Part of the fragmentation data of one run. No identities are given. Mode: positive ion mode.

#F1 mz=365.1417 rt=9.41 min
mz <- c(90.978, 138.102, 152.103, 158.964, 159.969, 162.988, 170.028, 178.095, 184.892, 209.081, 226.887, 226.953, 230.961, 231.068, 236.997, 243.106, 247.010, 256.011, 278.050, 295.909, 299.054, 305.124, 323.057, 336.194, 358.707, 363.139, 363.186, 365.141)
intensity <- c(21, 2, 2, 8, 2, 3, 3, 2, 2, 2, 2, 23, 2, 3, 2, 2, 2, 2, 3, 3, 2, 2, 2, 2, 2, 2, 6, 100)

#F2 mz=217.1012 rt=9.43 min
mz <- c(80.949, 90.977, 110.041, 173.056, 176.120, 182.092, 183.053, 188.101, 189.135, 190.089)
intensity <- c(100, 38, 11, 6, 10, 8, 7, 8, 9, 9)

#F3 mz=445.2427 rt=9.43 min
mz <- c(90.976, 150.936, 152.951, 179.109, 184.886, 195.973, 197.067, 208.870, 213.982, 226.044, 242.850, 263.957, 283.150, 315.207, 323.260, 341.190, 341.215, 377.224, 389.170, 399.241, 399.946, 429.814, 442.400, 443.231, 443.301, 443.336, 443.387, 445.246)
intensity <- c(5, 6, 6, 5, 11, 5, 5, 5, 6, 7, 5, 13, 5, 5, 6, 7, 9, 7, 7, 5, 6, 5, 6, 8, 24, 100, 8, 81)

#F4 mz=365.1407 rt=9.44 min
mz <- c(90.977, 126.029, 158.966, 163.000, 176.972, 180.097, 184.893, 191.017, 191.069, 222.973, 226.952, 237.105, 240.174, 240.972, 252.880, 295.114, 298.981, 305.173, 318.964, 324.067, 335.190, 347.318, 363.110, 363.168, 363.224, 363.251, 363.286, 365.141)
intensity <- c(12, 1, 13, 2, 1, 2, 3, 1, 1, 1, 17, 1, 2, 2, 1, 1, 2, 1, 1, 1, 1, 2, 1, 3, 3, 2, 3, 100)

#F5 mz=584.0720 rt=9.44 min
mz <- c(80.949, 147.013, 178.991, 192.064, 195.974, 200.963, 206.140, 213.987, 226.953, 249.028, 263.958, 267.119, 280.985, 321.924, 331.951, 337.101, 352.912, 362.937, 374.104, 467.920, 494.899, 535.918, 541.009, 580.920, 581.274, 582.378, 582.556, 584.067)
intensity <- c(23, 30, 23, 23, 28, 22, 20, 39, 30, 21, 32, 26, 21, 42, 45, 35, 20, 22, 21, 42, 48, 30, 21, 26, 27, 100, 26, 58)

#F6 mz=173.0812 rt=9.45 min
mz <- c(130.061, 131.063, 160.102, 173.080)
intensity <- c(29, 9, 6, 100)

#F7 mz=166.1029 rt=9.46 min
mz <- c(83.061, 107.062, 108.006, 124.089, 125.074, 125.091, 126.126, 129.063, 148.088, 149.086)
intensity <- c(2, 7, 2, 100, 12, 15, 4, 2, 13, 5)

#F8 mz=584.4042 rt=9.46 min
mz <- c(80.949, 89.061, 147.016, 152.966, 182.032, 195.966, 216.920, 226.962, 233.025, 235.177, 263.969, 295.159, 322.229, 329.163, 331.950, 337.099, 352.932, 353.009, 371.749, 429.285, 494.905, 515.358, 559.380, 581.292, 581.359, 582.378, 582.876, 584.408)
intensity <- c(18, 11, 13, 10, 10, 17, 17, 17, 23, 11, 28, 10, 12, 13, 17, 15, 11, 12, 11, 11, 28, 11, 10, 15, 16, 100, 74, 99)

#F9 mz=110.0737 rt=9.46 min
mz <- c(87.004, 88.003, 96.010, 97.009, 106.006, 110.072)
intensity <- c(8, 7, 8, 21, 10, 100)

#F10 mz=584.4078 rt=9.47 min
mz <- c(151.152, 171.038, 195.970, 233.025, 235.966, 263.964, 283.263, 317.991, 322.223, 331.958, 344.024, 346.060, 351.752, 368.958, 371.247, 400.939, 446.868, 470.890, 494.896, 535.913, 559.864, 580.317, 581.291, 582.290, 582.377, 582.751, 582.882, 584.402)
intensity <- c(10, 12, 18, 11, 18, 29, 11, 9, 12, 11, 9, 9, 9, 19, 12, 10, 11, 12, 26, 16, 9, 11, 14, 15, 57, 16, 70, 100)

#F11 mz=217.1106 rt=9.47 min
mz <- c(80.950, 82.945, 90.974, 128.012, 133.075, 135.068, 148.934, 160.087, 161.936, 162.091, 163.100, 163.120, 172.072, 174.103, 175.093, 188.087, 190.109, 201.123, 215.131, 217.107)
intensity <- c(26, 6, 5, 3, 4, 4, 4, 4, 4, 4, 3, 2, 2, 4, 3, 5, 3, 4, 5, 100)

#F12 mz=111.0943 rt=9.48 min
mz <- c(87.997, 97.005, 106.019, 109.021, 111.093)
intensity <- c(6, 9, 8, 6, 100)

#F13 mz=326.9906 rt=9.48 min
mz <- c(87.118, 87.979, 90.976, 91.981, 105.006, 124.073, 147.016, 148.010, 158.933, 158.964, 164.084, 172.995, 189.013, 189.927, 190.020, 190.057, 190.907, 195.017, 228.138, 240.978, 248.904, 258.947, 268.135, 286.985, 325.114, 325.137, 325.169, 325.208)
intensity <- c(4, 10, 100, 6, 7, 4, 6, 5, 5, 48, 12, 7, 4, 6, 7, 6, 4, 6, 5, 4, 5, 8, 5, 5, 6, 6, 5, 5)

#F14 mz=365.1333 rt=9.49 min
mz <- c(78.956, 80.949, 81.071, 90.976, 124.097, 152.966, 158.965, 179.028, 179.106, 184.887, 191.075, 194.085, 195.104, 226.953, 230.981, 231.996, 250.890, 251.995, 252.127, 252.880, 260.960, 270.929, 299.946, 309.151, 348.298, 363.127, 363.151, 363.212)
intensity <- c(7, 11, 7, 43, 6, 7, 37, 8, 6, 8, 7, 6, 8, 100, 7, 6, 7, 8, 8, 12, 7, 8, 6, 6, 7, 11, 11, 13)

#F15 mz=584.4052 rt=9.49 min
mz <- c(90.976, 99.078, 148.009, 158.964, 195.972, 204.028, 226.955, 235.963, 263.959, 276.205, 282.275, 311.087, 313.160, 322.220, 363.014, 367.120, 371.242, 386.971, 393.178, 399.938, 439.938, 494.912, 536.903, 581.284, 581.316, 582.378, 582.878, 584.410)
intensity <- c(24, 26, 17, 18, 28, 16, 18, 23, 31, 18, 18, 18, 18, 17, 18, 16, 20, 29, 18, 56, 17, 24, 20, 27, 21, 100, 84, 67)

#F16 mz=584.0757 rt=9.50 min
mz <- c(157.119, 184.892, 195.970, 213.982, 223.098, 226.952, 227.042, 232.066, 234.194, 235.967, 263.966, 295.147, 317.881, 320.888, 368.972, 386.964, 399.941, 401.232, 449.008, 467.950, 494.917, 514.936, 518.986, 536.870, 559.375, 581.534, 582.369, 584.070)
intensity <- c(8, 6, 12, 7, 6, 10, 7, 6, 8, 20, 23, 7, 7, 9, 7, 10, 19, 7, 6, 9, 24, 8, 10, 6, 8, 7, 39, 100)

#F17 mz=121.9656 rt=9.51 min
mz <- c(87.042, 94.040, 95.060, 121.967)
intensity <- c(5, 5, 4, 100)

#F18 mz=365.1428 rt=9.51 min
mz <- c(90.977, 105.006, 148.009, 151.091, 158.930, 158.966, 163.073, 170.029, 184.890, 186.129, 196.955, 226.952, 227.955, 229.056, 233.080, 233.808, 237.102, 250.883, 263.959, 269.106, 281.139, 306.000, 310.171, 318.178, 319.060, 321.153, 363.186, 365.140)
intensity <- c(19, 2, 2, 2, 2, 12, 3, 3, 1, 2, 1, 14, 2, 2, 2, 2, 3, 2, 2, 1, 2, 2, 2, 1, 1, 1, 3, 100)

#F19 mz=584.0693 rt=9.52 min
mz <- c(80.947, 123.045, 168.007, 183.063, 195.983, 215.143, 226.957, 235.164, 239.992, 255.927, 262.099, 283.154, 293.214, 295.116, 317.885, 322.219, 335.018, 353.149, 377.050, 383.846, 434.093, 494.908, 519.001, 525.393, 563.562, 581.292, 582.374, 584.066)
intensity <- c(18, 14, 11, 13, 14, 14, 11, 13, 12, 22, 13, 15, 14, 11, 19, 11, 15, 14, 12, 14, 14, 17, 18, 13, 12, 31, 100, 90)

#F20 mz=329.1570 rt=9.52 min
mz <- c(90.977, 101.071, 113.063, 123.094, 124.088, 126.034, 126.068, 135.077, 145.062, 148.090, 149.062, 158.963, 162.997, 165.109, 183.068, 190.902, 197.095, 199.837, 201.114, 207.130, 244.122, 255.107, 259.088, 261.105, 319.136, 327.060, 327.177, 329.161)
intensity <- c(28, 8, 9, 8, 13, 6, 7, 6, 6, 6, 10, 25, 9, 9, 8, 6, 8, 8, 10, 16, 6, 8, 9, 7, 8, 7, 7, 100)

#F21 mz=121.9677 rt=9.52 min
mz <- c(82.064, 83.061, 103.954, 106.069, 121.968)
intensity <- c(6, 7, 10, 7, 100)

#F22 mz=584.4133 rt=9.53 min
mz <- c(158.962, 161.021, 184.887, 195.973, 216.999, 226.957, 234.025, 235.159, 241.104, 242.838, 244.188, 263.961, 264.179, 284.286, 293.722, 300.955, 371.250, 378.947, 382.965, 413.277, 451.141, 469.043, 494.893, 515.919, 581.284, 582.375, 582.875, 584.406)
intensity <- c(18, 12, 9, 26, 9, 21, 18, 12, 10, 11, 9, 27, 11, 10, 12, 10, 9, 10, 9, 12, 14, 10, 16, 11, 17, 100, 50, 57)

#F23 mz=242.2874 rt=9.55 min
mz <- c(85.102, 90.981, 106.941, 107.973, 123.062, 154.088, 155.069, 173.995, 184.892, 187.097, 195.970, 198.188, 201.105, 212.121, 226.188, 242.288)
intensity <- c(6, 7, 5, 7, 7, 7, 6, 4, 4, 4, 5, 5, 5, 6, 7, 100)

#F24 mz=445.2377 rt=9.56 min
mz <- c(80.947, 90.980, 123.077, 125.026, 135.091, 137.060, 184.892, 195.975, 216.933, 232.943, 242.921, 263.965, 275.022, 293.916, 302.154, 309.032, 317.179, 336.990, 355.169, 360.961, 371.937, 387.204, 399.244, 400.235, 402.200, 411.262, 443.262, 443.339)
intensity <- c(6, 13, 6, 6, 6, 6, 8, 10, 7, 7, 6, 22, 5, 5, 7, 7, 6, 6, 5, 5, 5, 6, 9, 7, 6, 8, 7, 100)

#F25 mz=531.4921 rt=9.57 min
mz <- c(90.977, 111.094, 152.015, 158.964, 170.027, 173.000, 184.891, 192.901, 206.142, 225.934, 226.953, 230.984, 235.969, 238.971, 240.990, 277.047, 315.969, 323.181, 358.048, 368.955, 410.484, 436.948, 454.963, 494.222, 528.891, 529.065, 529.273, 531.490)
intensity <- c(18, 6, 7, 18, 7, 6, 12, 8, 6, 6, 74, 7, 7, 6, 8, 11, 9, 8, 7, 8, 9, 16, 7, 6, 6, 6, 7, 100)

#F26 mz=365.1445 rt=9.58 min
mz <- c(90.977, 123.118, 148.006, 158.966, 161.020, 163.002, 165.096, 170.968, 187.070, 189.104, 195.972, 198.983, 199.000, 208.136, 219.055, 226.955, 227.951, 230.992, 243.097, 251.062, 305.132, 306.098, 309.141, 362.996, 363.161, 363.213, 363.250, 365.141)
intensity <- c(7, 2, 2, 10, 3, 3, 3, 2, 2, 2, 2, 2, 2, 2, 3, 13, 2, 3, 3, 2, 2, 2, 2, 2, 2, 3, 2, 100)

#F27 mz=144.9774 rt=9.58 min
mz <- c(121.968, 122.968, 131.962)
intensity <- c(100, 5, 12)

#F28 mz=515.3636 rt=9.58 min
mz <- c(81.025, 100.116, 131.083, 191.022, 193.087, 195.973, 226.955, 233.021, 235.902, 243.983, 253.144, 263.966, 279.115, 281.298, 284.303, 298.011, 305.946, 311.934, 318.141, 321.172, 349.021, 404.941, 421.916, 427.991, 467.317, 513.318, 513.405, 515.358)
intensity <- c(6, 7, 7, 11, 6, 14, 18, 6, 6, 6, 8, 20, 8, 9, 6, 7, 5, 10, 6, 9, 7, 6, 5, 6, 6, 7, 6, 100)

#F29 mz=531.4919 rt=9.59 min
mz <- c(90.977, 97.066, 107.965, 147.013, 158.965, 158.989, 169.030, 172.991, 198.033, 216.923, 226.884, 226.955, 227.951, 228.958, 256.970, 263.962, 265.766, 316.974, 331.945, 336.987, 337.065, 348.983, 428.917, 436.944, 518.907, 529.329, 529.437, 531.494)
intensity <- c(4, 2, 2, 2, 7, 2, 2, 2, 2, 3, 2, 25, 3, 2, 3, 3, 2, 3, 2, 2, 2, 2, 2, 2, 2, 2, 2, 100)

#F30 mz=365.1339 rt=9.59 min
mz <- c(90.978, 123.043, 158.964, 160.968, 164.078, 184.890, 204.115, 209.083, 226.954, 256.011, 283.122, 295.121, 296.897, 298.961, 299.036, 305.157, 307.988, 309.166, 317.203, 318.255, 319.117, 320.865, 320.891, 321.916, 348.104, 363.174, 363.305, 365.139)
intensity <- c(7, 2, 9, 1, 2, 4, 1, 2, 15, 2, 1, 1, 1, 2, 2, 1, 2, 1, 2, 1, 1, 1, 1, 2, 1, 3, 2, 100)

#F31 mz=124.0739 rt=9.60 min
mz <- c(83.061)
intensity <- c(100)

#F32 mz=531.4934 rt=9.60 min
mz <- c(90.974, 148.012, 158.939, 158.963, 159.967, 179.077, 181.074, 191.021, 195.974, 216.922, 226.954, 228.964, 235.968, 242.846, 256.961, 259.006, 263.104, 316.966, 317.859, 384.218, 402.955, 414.956, 418.997, 436.949, 475.297, 529.415, 529.477, 531.490)
intensity <- c(4, 1, 1, 4, 1, 2, 1, 1, 3, 2, 13, 1, 2, 1, 2, 2, 1, 1, 1, 1, 1, 1, 1, 2, 1, 1, 1, 100)

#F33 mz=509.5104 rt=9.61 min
mz <- c(184.887, 185.891, 191.076, 195.971, 204.082, 205.081, 226.223, 234.091, 253.273, 254.247, 257.081, 271.274, 281.296, 282.283, 283.176, 283.279, 284.284, 299.312, 310.319, 311.168, 323.161, 374.294, 396.048, 420.242, 483.491, 506.370, 507.342, 509.513)
intensity <- c(25, 12, 11, 10, 10, 11, 13, 11, 23, 87, 13, 11, 20, 79, 10, 17, 19, 16, 11, 10, 10, 13, 11, 10, 13, 15, 19, 100)

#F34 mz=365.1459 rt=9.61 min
mz <- c(90.977, 108.991, 123.050, 148.011, 148.178, 158.943, 158.964, 159.971, 179.991, 181.084, 191.021, 198.855, 209.079, 218.904, 218.923, 226.894, 226.918, 226.956, 227.961, 230.987, 242.272, 287.126, 311.121, 328.009, 347.300, 363.128, 363.184, 363.219)
intensity <- c(100, 10, 11, 7, 8, 6, 34, 8, 5, 7, 5, 5, 6, 5, 7, 7, 10, 48, 11, 19, 10, 9, 5, 7, 5, 7, 7, 19)

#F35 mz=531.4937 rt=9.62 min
mz <- c(89.061, 90.976, 123.038, 139.077, 158.965, 162.056, 170.030, 179.026, 179.109, 184.891, 190.023, 190.908, 226.955, 227.143, 263.962, 294.958, 295.151, 330.926, 331.218, 362.139, 362.925, 364.913, 414.962, 497.305, 528.225, 529.243, 529.378, 531.491)
intensity <- c(2, 4, 2, 2, 5, 2, 2, 2, 2, 3, 2, 2, 17, 2, 4, 2, 2, 2, 2, 2, 3, 2, 2, 2, 2, 3, 3, 100)

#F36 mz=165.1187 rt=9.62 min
mz <- c(82.064, 83.048, 83.061, 122.083, 124.089, 125.075, 135.065, 148.088, 165.116)
intensity <- c(3, 4, 3, 2, 100, 8, 2, 10, 55)

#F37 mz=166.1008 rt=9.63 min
mz <- c(83.062, 84.046, 84.114, 104.993, 107.063, 124.087, 124.936, 125.089, 126.073, 130.173, 148.091, 149.071, 151.011, 166.100)
intensity <- c(2, 2, 1, 1, 2, 50, 1, 6, 1, 1, 2, 2, 1, 100)

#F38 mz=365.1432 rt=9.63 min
mz <- c(80.946, 87.046, 90.976, 97.066, 158.967, 163.001, 163.059, 182.896, 184.889, 197.036, 206.099, 226.951, 227.988, 230.986, 234.985, 241.032, 244.105, 252.873, 259.008, 263.998, 264.851, 275.954, 298.949, 308.153, 348.326, 363.180, 363.223, 365.141)
intensity <- c(1, 1, 8, 1, 13, 2, 1, 1, 2, 1, 1, 6, 1, 2, 1, 1, 1, 1, 2, 2, 1, 1, 2, 1, 1, 3, 2, 100)

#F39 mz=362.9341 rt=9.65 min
mz <- c(80.949, 90.977, 142.038, 144.081, 151.098, 152.961, 158.966, 159.968, 163.071, 176.977, 185.110, 191.018, 221.092, 226.955, 226.992, 227.058, 243.099, 255.751, 256.253, 272.171, 277.097, 277.154, 280.082, 296.153, 297.109, 319.995, 360.920, 361.151)
intensity <- c(9, 95, 5, 5, 5, 5, 61, 7, 5, 10, 4, 7, 4, 100, 4, 5, 6, 5, 6, 4, 4, 4, 4, 6, 4, 6, 4, 14)

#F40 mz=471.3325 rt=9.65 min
mz <- c(87.980, 148.011, 153.963, 158.972, 171.013, 179.111, 189.010, 191.011, 203.065, 204.930, 209.083, 213.985, 233.029, 237.119, 239.089, 249.970, 253.937, 258.014, 265.921, 301.010, 321.138, 331.131, 337.109, 338.961, 430.978, 467.308, 469.283, 471.337)
intensity <- c(4, 7, 7, 4, 4, 10, 6, 7, 5, 8, 5, 4, 6, 4, 4, 5, 5, 5, 4, 6, 5, 4, 8, 4, 4, 7, 4, 100)

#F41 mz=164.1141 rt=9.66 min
mz <- c(83.061, 96.062, 96.924, 107.058, 123.095, 124.087, 125.073, 141.067, 147.094, 148.090, 162.105)
intensity <- c(19, 11, 6, 6, 18, 100, 10, 7, 7, 31, 8)

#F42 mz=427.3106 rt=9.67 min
mz <- c(90.977, 104.013, 132.999, 143.993, 158.947, 163.010, 165.043, 171.988, 179.069, 184.065, 184.895, 205.086, 209.079, 222.151, 222.986, 223.055, 226.957, 228.965, 241.025, 258.902, 281.137, 291.166, 295.118, 301.150, 331.839, 358.982, 425.216, 427.308)
intensity <- c(20, 3, 4, 4, 5, 6, 3, 3, 6, 3, 3, 3, 4, 4, 4, 3, 16, 5, 5, 3, 3, 4, 5, 4, 3, 5, 5, 100)

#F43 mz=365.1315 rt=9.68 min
mz <- c(90.977, 158.966, 162.999, 169.040, 184.894, 190.022, 191.019, 207.100, 207.128, 221.099, 226.953, 235.129, 237.111, 246.843, 247.140, 250.851, 290.118, 295.904, 298.977, 300.219, 302.148, 306.093, 308.109, 309.123, 315.062, 324.969, 351.290, 363.280)
intensity <- c(60, 59, 5, 7, 6, 6, 6, 6, 7, 6, 100, 8, 8, 6, 7, 6, 6, 14, 7, 8, 8, 6, 7, 11, 6, 9, 11, 6)

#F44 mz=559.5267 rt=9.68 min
mz <- c(87.044, 120.995, 123.046, 125.034, 126.033, 147.015, 148.012, 158.968, 170.034, 190.032, 195.971, 216.939, 226.956, 292.954, 348.814, 352.793, 369.048, 388.280, 422.964, 429.001, 432.798, 505.323, 513.427, 513.971, 515.327, 556.378, 557.379, 559.524)
intensity <- c(9, 4, 8, 5, 4, 8, 4, 4, 7, 7, 5, 7, 8, 6, 4, 5, 4, 6, 5, 4, 5, 5, 4, 4, 7, 7, 4, 100)

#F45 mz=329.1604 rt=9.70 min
mz <- c(90.977, 91.980, 123.081, 124.093, 148.009, 149.064, 162.042, 165.034, 188.090, 193.138, 195.009, 196.021, 197.086, 202.145, 204.929, 225.111, 230.193, 251.007, 261.046, 270.300, 271.135, 283.132, 283.159, 314.169, 327.223, 327.280)
intensity <- c(100, 27, 11, 14, 10, 29, 16, 14, 15, 11, 9, 19, 16, 21, 16, 12, 12, 10, 13, 9, 9, 9, 18, 12, 14, 11)

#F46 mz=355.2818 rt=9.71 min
mz <- c(80.948, 90.977, 135.007, 148.010, 153.057, 158.962, 163.007, 181.078, 191.014, 200.982, 217.084, 218.919, 226.952, 231.060, 255.056, 269.046, 282.121, 288.092, 289.176, 294.094, 309.118, 313.189, 317.197, 324.914, 353.165, 353.194, 353.259, 355.283)
intensity <- c(6, 9, 5, 6, 6, 8, 9, 11, 8, 8, 8, 11, 13, 6, 6, 6, 7, 6, 6, 8, 7, 5, 8, 10, 5, 11, 9, 100)

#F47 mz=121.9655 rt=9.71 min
mz <- c(79.051, 83.062, 105.071, 121.967)
intensity <- c(14, 10, 12, 100)

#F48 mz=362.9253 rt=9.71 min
mz <- c(80.956, 90.977, 98.918, 105.002, 105.035, 124.087, 126.028, 158.966, 163.077, 170.031, 185.891, 191.020, 217.042, 225.119, 226.954, 228.941, 231.101, 243.102, 246.952, 266.741, 279.108, 306.184, 317.884, 327.145, 343.162, 361.152, 361.237, 361.280)
intensity <- c(9, 100, 7, 7, 16, 8, 11, 69, 8, 10, 7, 13, 8, 11, 81, 11, 7, 13, 7, 8, 7, 13, 10, 8, 7, 37, 7, 12)

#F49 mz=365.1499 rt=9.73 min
mz <- c(82.941, 85.105, 90.977, 95.088, 97.065, 123.039, 158.964, 163.058, 170.008, 170.030, 185.892, 196.866, 216.922, 223.067, 226.955, 227.958, 231.063, 252.886, 294.939, 295.121, 297.080, 299.007, 299.094, 326.069, 331.187, 356.682, 363.180, 363.294)
intensity <- c(10, 11, 92, 10, 11, 10, 60, 9, 14, 10, 9, 10, 11, 10, 100, 16, 10, 11, 10, 9, 10, 10, 13, 9, 9, 10, 15, 15)

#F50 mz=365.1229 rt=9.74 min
mz <- c(80.948, 90.977, 94.040, 98.093, 147.016, 158.964, 169.042, 184.895, 216.922, 217.079, 226.954, 227.000, 229.011, 238.119, 245.909, 250.017, 252.882, 253.938, 265.141, 276.088, 279.007, 301.870, 303.194, 306.167, 363.148, 363.191, 363.221, 363.292)
intensity <- c(22, 62, 13, 9, 10, 61, 10, 9, 8, 15, 100, 7, 7, 10, 15, 11, 28, 12, 8, 13, 11, 10, 9, 8, 9, 11, 19, 10)

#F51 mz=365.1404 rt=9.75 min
mz <- c(80.934, 80.950, 90.977, 105.035, 158.964, 163.002, 164.097, 170.033, 174.060, 180.076, 195.978, 203.028, 226.955, 228.957, 229.054, 231.065, 243.102, 248.135, 252.880, 253.934, 261.044, 279.060, 284.315, 303.046, 305.186, 335.187, 363.199, 365.140)
intensity <- c(2, 2, 9, 2, 9, 3, 2, 1, 2, 2, 3, 1, 13, 2, 1, 4, 2, 2, 2, 1, 2, 1, 3, 2, 2, 2, 2, 100)

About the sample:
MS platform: impact
Method: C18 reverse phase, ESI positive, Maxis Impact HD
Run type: standard
Dataset: Malawi Legume Study
Tags: Stool, metabolomics
Repository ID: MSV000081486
